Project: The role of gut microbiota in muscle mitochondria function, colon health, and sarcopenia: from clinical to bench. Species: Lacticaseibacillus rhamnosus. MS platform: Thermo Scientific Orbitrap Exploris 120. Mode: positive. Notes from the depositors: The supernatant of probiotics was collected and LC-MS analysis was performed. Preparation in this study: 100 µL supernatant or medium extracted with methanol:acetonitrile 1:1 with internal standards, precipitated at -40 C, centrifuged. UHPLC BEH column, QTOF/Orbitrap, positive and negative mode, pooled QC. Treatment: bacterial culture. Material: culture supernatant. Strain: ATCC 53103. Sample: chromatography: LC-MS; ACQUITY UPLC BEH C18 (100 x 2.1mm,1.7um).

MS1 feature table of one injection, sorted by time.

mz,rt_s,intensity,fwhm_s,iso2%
1143.3,27,4.6e6,5,-
774.2,27,4.5e6,4,-
814.1,27,4.5e6,4,-
1108.3,27,4.4e6,4,-
1068.2,27,4.4e6,7,-
1120.8,27,4.1e6,7,-
1064.3,27,4.1e6,7,-
773.2,27,4.0e6,13,-
799.6,27,3.9e6,3,-
1085.8,27,3.9e6,3,-
822.6,27,3.9e6,11,-
796.9,27,3.9e6,2,-
802.9,27,3.8e6,6,-
788.2,27,3.8e6,7,-
1086.3,27,3.8e6,3,-
759.2,27,3.7e6,12,-
1130.3,27,3.6e6,5,-
1107.8,27,3.5e6,4,-
1111.8,27,3.4e6,5,-
790.6,27,3.3e6,3,-
774.6,27,3.3e6,3,-
1128.8,27,3.1e6,3,-
1134.3,27,3.1e6,7,-
1152.3,27,2.9e6,2,-
1062.7,27,2.7e6,15,-
1165.8,27,2.5e6,8,-
1071.8,27,2.5e6,5,-
1056.7,27,2.4e6,11,-
139.1,27,2.3e6,4,-
1164.8,27,2.1e6,4,-
787.5,27,1.9e6,11,-
910.1,27,7.9e6,5,-
888.1,27,7.9e6,3,-
811.9,27,7.1e6,5,-
768.2,27,6.7e6,4,-
818.2,27,5.6e6,7,-
864.6,27,5.0e6,5,-
803.6,27,4.8e6,5,-
909.1,27,4.7e6,3,-
951.7,27,4.6e6,3,-
817.6,27,4.2e6,6,-
803.9,27,3.9e6,4,-
794.6,27,3.8e6,4,-
846.6,27,3.7e6,5,-
1112.3,27,3.5e6,9,-
808.6,27,3.3e6,2,-
846.9,27,2.7e6,5,-
787.9,27,2.7e6,7,-
548.4,27,2.6e6,5,-
826.9,28,7.3e6,7,-
1046.2,28,6.9e6,6,-
953.2,28,6.8e6,4,-
827.2,28,6.6e6,4,-
931.1,28,6.4e6,3,-
660.5,28,6.1e6,5,-
908.6,28,5.8e6,3,-
665.8,28,5.7e6,3,-
997.2,28,5.6e6,4,-
820.9,28,5.6e6,7,-
841.3,28,5.4e6,5,-
841.9,28,5.0e6,9,-
791.2,28,4.4e6,5,-
984.7,28,4.3e6,5,-
805.9,28,4.1e6,6,-
973.7,28,4.1e6,4,-
856.3,28,4.0e6,6,-
817.9,28,4.0e6,5,-
987.7,28,3.9e6,4,-
832.6,28,3.7e6,6,-
818.6,28,3.6e6,6,-
1018.2,28,3.5e6,3,-
861.9,28,3.4e6,3,-
837.9,28,3.0e6,4,-
885.6,28,2.7e6,7,-
793.9,28,2.3e6,7,-
100.1,29,7.8e6,3,-
1045.7,29,7.6e6,6,-
998.2,29,7.5e6,4,-
997.7,29,7.5e6,4,-
812.2,29,7.5e6,5,-
680.8,29,7.2e6,3,-
841.6,29,7.1e6,7,-
974.7,29,7.0e6,3,-
679.8,29,6.7e6,3,-
996.7,29,5.9e6,6,-
1067.7,29,5.3e6,8,-
820.6,29,5.3e6,5,-
803.2,29,5.3e6,6,-
1017.7,29,5.0e6,4,-
788.9,29,4.3e6,5,-
1019.2,29,4.1e6,9,-
996.2,29,4.1e6,3,-
817.2,29,3.7e6,5,-
686.1,29,3.6e6,3,-
807.9,29,3.4e6,9,-
1040.7,29,3.2e6,15,-
789.2,29,3.1e6,9,-
1133.8,29,3.0e6,7,-
831.9,29,2.8e6,4,-
833.3,29,2.8e6,5,-
847.3,29,2.8e6,10,-
1062.2,29,1.9e6,7,-
700.5,29,6.5e6,4,-
1019.7,29,5.6e6,4,-
700.8,29,5.1e6,5,-
1020.2,29,4.6e6,5,-
685.8,29,4.5e6,4,-
832.9,29,4.2e6,8,-
862.3,29,2.6e6,7,-
1055.7,30,7.3e6,8,-
798.2,30,5.6e6,11,-
1113.8,30,5.5e6,14,-
1056.2,30,5.4e6,8,-
715.5,30,5.3e6,4,-
729.2,30,4.4e6,4,-
701.2,30,4.4e6,3,-
714.5,30,4.2e6,4,-
865.0,30,4.0e6,7,-
1178.8,30,3.8e6,8,-
444.3,30,3.0e6,11,-
412.7,30,2.5e6,10,-
743.2,30,2.1e6,5,-
1122.8,30,1.8e6,13,-
747.5,31,7.3e6,7,-
747.2,31,7.0e6,7,-
744.8,31,4.8e6,7,-
217.1,31,3.9e6,3,-
379.7,31,3.5e6,12,-
89.1,31,3.0e6,3,-
228.1,31,2.3e6,3,-
370.7,31,2.3e6,6,-
757.9,31,2.1e6,5,-
489.3,31,1.7e6,5,-
725.2,31,7.7e6,5,-
762.2,31,7.3e6,5,-
851.3,31,7.1e6,9,-
753.2,31,7.1e6,6,-
628.4,31,7.0e6,4,-
730.2,31,6.1e6,5,-
729.8,31,5.9e6,7,-
865.3,31,5.2e6,5,-
827.2,31,5.0e6,3,-
628.9,31,4.8e6,6,-
730.5,31,4.3e6,8,-
714.8,31,4.1e6,5,-
133.1,31,3.8e6,4,-
1041.2,31,3.6e6,13,-
401.8,31,3.5e6,21,-
715.8,31,3.1e6,5,-
467.3,31,2.9e6,6,-
720.8,31,2.7e6,7,-
691.5,31,2.5e6,5,-
752.9,31,2.0e6,9,-
847.9,31,1.7e6,4,-
134.1,32,6.7e6,4,-
768.2,32,6.5e6,5,-
1112.8,32,6.3e6,11,-
1135.3,32,6.1e6,11,-
767.9,32,6.0e6,6,-
880.3,32,5.9e6,5,-
1156.8,32,5.6e6,10,-
1134.8,32,5.3e6,10,-
261.1,32,4.8e6,3,-
729.5,32,4.4e6,7,-
758.8,32,4.4e6,7,-
744.5,32,4.2e6,7,-
83.1,32,3.3e6,4,-
745.2,32,3.1e6,7,-
772.9,32,3.0e6,3,-
1179.8,32,2.9e6,6,-
855.9,32,2.7e6,8,-
743.8,32,2.6e6,6,-
636.4,32,2.2e6,7,-
613.3,32,2.0e6,5,-
866.6,32,2.0e6,5,-
721.2,32,2.0e6,5,-
785.5,32,1.8e6,5,-
108.0,33,7.4e6,3,-
1157.3,33,6.2e6,9,-
807.6,33,5.3e6,16,-
125.1,33,5.0e6,3,-
776.5,33,3.8e6,17,-
744.2,33,3.8e6,7,-
422.3,33,3.6e6,9,-
1179.3,33,3.3e6,7,-
445.8,33,3.0e6,3,-
1144.8,33,1.8e6,7,-
866.0,33,6.5e6,11,-
895.0,33,4.4e6,9,-
1100.8,33,2.6e6,5,-
772.5,33,1.8e6,5,-
851.6,34,4.5e6,10,-
827.3,34,3.6e6,4,-
774.2,34,2.4e6,6,-
764.5,34,2.2e6,3,-
645.4,34,2.0e6,4,-
768.9,35,7.6e6,7,-
866.3,35,5.2e6,12,-
740.5,35,5.2e6,3,-
773.9,35,4.6e6,5,-
758.5,35,4.3e6,5,-
791.2,35,4.2e6,3,-
773.5,35,3.7e6,9,-
323.2,35,3.6e6,3,-
895.3,35,3.4e6,10,-
682.0,35,3.4e6,4,-
759.9,35,3.3e6,5,-
632.4,35,3.1e6,9,-
659.4,35,2.5e6,5,-
658.4,35,2.3e6,6,-
77.2,35,2.2e6,4,-
155.1,35,2.2e6,3,-
735.2,35,2.1e6,4,-
1085.7,35,2.1e6,6,-
214.1,35,1.0e6,3,-
1031.7,35,9.3e5,5,-
349.2,35,7.0e6,4,-
131.1,35,4.6e6,5,-
86.1,35,4.0e6,3,-
182.1,35,3.9e6,3,-
490.3,35,2.0e6,5,-
716.0,36,6.4e6,5,-
681.5,36,5.7e6,4,-
445.3,36,5.6e6,12,-
667.4,36,4.3e6,4,-
140.1,36,4.2e6,4,-
79.6,36,3.4e6,4,-
531.8,36,3.1e6,3,-
631.4,36,2.5e6,4,-
924.3,36,1.7e6,7,-
206.1,36,1.6e6,3,-
852.3,36,1.5e6,6,-
416.3,37,7.8e6,4,-
703.5,37,7.7e6,5,-
393.2,37,7.2e6,4,-
500.3,37,4.9e6,8,-
703.0,37,4.9e6,3,-
170.1,37,3.3e6,5,-
802.9,37,1.5e6,5,-
455.2,37,7.0e6,4,-
702.5,37,6.6e6,3,-
774.5,37,5.2e6,5,-
82.0,37,5.0e6,4,-
752.5,37,4.5e6,5,-
689.5,37,4.3e6,3,-
731.5,37,3.1e6,3,-
775.0,37,3.0e6,4,-
488.3,37,1.9e6,5,-
711.5,38,7.9e6,5,-
415.3,38,7.8e6,3,-
725.0,38,7.8e6,4,-
102.1,38,7.4e6,9,-
84.5,38,6.4e6,4,-
712.0,38,5.9e6,4,-
499.3,38,5.8e6,3,-
675.4,38,4.7e6,4,-
675.9,38,4.4e6,3,-
797.0,38,3.7e6,7,-
453.2,38,3.3e6,4,-
86.9,39,7.0e6,4,-
544.3,39,5.8e6,7,-
796.5,39,4.4e6,4,-
776.0,39,3.2e6,3,-
818.5,39,7.9e6,3,-
543.3,39,6.1e6,5,-
798.5,39,5.9e6,5,-
719.5,39,5.1e6,5,-
775.5,39,4.1e6,3,-
841.1,39,3.3e6,7,-
698.4,39,2.2e6,5,-
588.4,40,7.2e6,5,-
756.0,40,6.7e6,5,-
228.1,40,5.8e6,3,-
497.2,40,4.9e6,4,-
820.5,40,3.9e6,3,-
698.0,40,3.9e6,3,-
799.0,40,3.7e6,8,-
840.6,40,3.4e6,6,-
581.3,40,2.6e6,5,-
91.9,40,6.1e6,5,-
557.0,40,4.6e6,5,-
798.5,40,4.6e6,3,-
557.4,40,4.4e6,6,-
94.4,40,4.4e6,6,-
211.1,40,3.0e6,7,-
778.0,41,7.6e6,4,-
541.3,41,7.6e6,4,-
742.0,41,5.4e6,4,-
572.4,41,4.4e6,7,-
625.3,41,4.2e6,3,-
777.2,41,2.7e6,7,-
94.3,42,5.9e6,7,-
676.4,42,5.2e6,7,-
763.5,42,4.6e6,6,-
862.6,42,4.1e6,5,-
547.3,42,3.6e6,5,-
863.1,42,3.5e6,5,-
820.0,42,2.8e6,5,-
590.4,42,2.7e6,3,-
585.3,42,5.9e6,5,-
96.7,42,4.1e6,10,-
863.6,42,3.7e6,7,-
821.3,42,2.9e6,6,-
669.3,42,2.5e6,7,-
72.2,43,6.6e6,6,-
137.1,43,3.7e6,4,-
225.1,43,3.0e6,5,-
859.1,43,1.7e6,6,-
822.5,44,2.7e6,8,-
822.3,44,3.0e6,7,-
864.6,44,2.3e6,12,-
355.7,45,5.2e6,6,-
242.1,45,5.0e6,5,-
251.1,45,4.0e6,7,-
347.2,45,3.7e6,7,-
769.0,45,2.6e6,6,-
577.1,45,1.6e6,8,-
99.2,46,2.1e6,7,-
629.3,46,7.5e6,3,-
920.6,46,7.0e6,4,-
77.0,46,5.4e6,7,-
899.1,46,4.7e6,3,-
877.6,46,4.4e6,3,-
943.6,46,2.9e6,4,-
444.3,46,2.9e6,5,-
713.3,46,2.5e6,4,-
864.1,46,2.2e6,8,-
166.1,47,5.5e6,5,-
600.4,47,3.4e6,7,-
800.0,47,3.4e6,7,-
886.1,47,2.3e6,4,-
303.1,47,2.2e6,5,-
84.1,47,2.1e6,6,-
285.1,47,1.2e6,5,-
822.0,48,4.3e6,9,-
803.5,48,3.0e6,5,-
252.1,48,1.3e6,4,-
808.0,48,3.5e6,10,-
836.5,48,2.6e6,5,-
213.1,48,2.5e6,5,-
214.1,48,2.2e6,4,-
577.4,48,2.2e6,6,-
843.5,49,7.8e6,10,-
673.3,49,7.6e6,4,-
913.6,49,7.2e6,9,-
786.0,49,4.4e6,5,-
799.5,49,4.4e6,6,-
907.6,49,4.0e6,4,-
885.6,49,3.7e6,6,-
884.6,49,3.7e6,4,-
188.1,49,3.6e6,3,-
101.6,49,3.1e6,5,-
885.1,49,2.9e6,8,-
830.0,49,2.9e6,11,-
887.1,49,2.8e6,10,-
592.7,49,2.7e6,9,-
182.1,49,2.5e6,6,-
719.4,49,2.0e6,5,-
86.1,49,1.7e6,4,-
807.2,49,1.6e6,7,-
531.3,49,1.3e6,7,-
1077.4,49,1.2e6,4,-
901.6,50,7.5e6,9,-
900.6,50,5.7e6,14,-
602.1,50,5.4e6,10,-
81.9,50,5.3e6,5,-
844.0,50,5.3e6,11,-
865.6,50,5.1e6,4,-
807.5,50,4.4e6,6,-
938.6,50,4.1e6,12,-
229.1,50,4.0e6,4,-
99.2,50,3.6e6,5,-
906.6,50,3.6e6,5,-
757.4,50,3.5e6,4,-
162.1,50,3.0e6,10,-
928.6,50,3.0e6,9,-
144.1,50,2.4e6,7,-
929.2,50,2.4e6,9,-
865.1,50,2.1e6,15,-
197.1,50,1.5e6,3,-
104.1,50,1.5e6,11,-
879.1,50,7.6e6,11,-
583.4,51,1.4e6,9,-
615.1,52,4.0e6,5,-
923.6,52,3.0e6,5,-
592.1,52,2.7e6,14,-
724.5,52,4.7e6,9,-
391.7,52,4.6e6,5,-
631.8,52,3.2e6,6,-
301.1,52,3.0e6,5,-
606.4,52,2.9e6,9,-
591.7,52,2.2e6,8,-
616.7,53,7.8e6,13,-
914.1,53,5.7e6,10,-
866.1,53,4.1e6,11,-
77.5,53,3.4e6,7,-
359.7,53,3.4e6,5,-
226.1,53,3.4e6,5,-
630.1,53,3.0e6,6,-
86.8,53,2.9e6,8,-
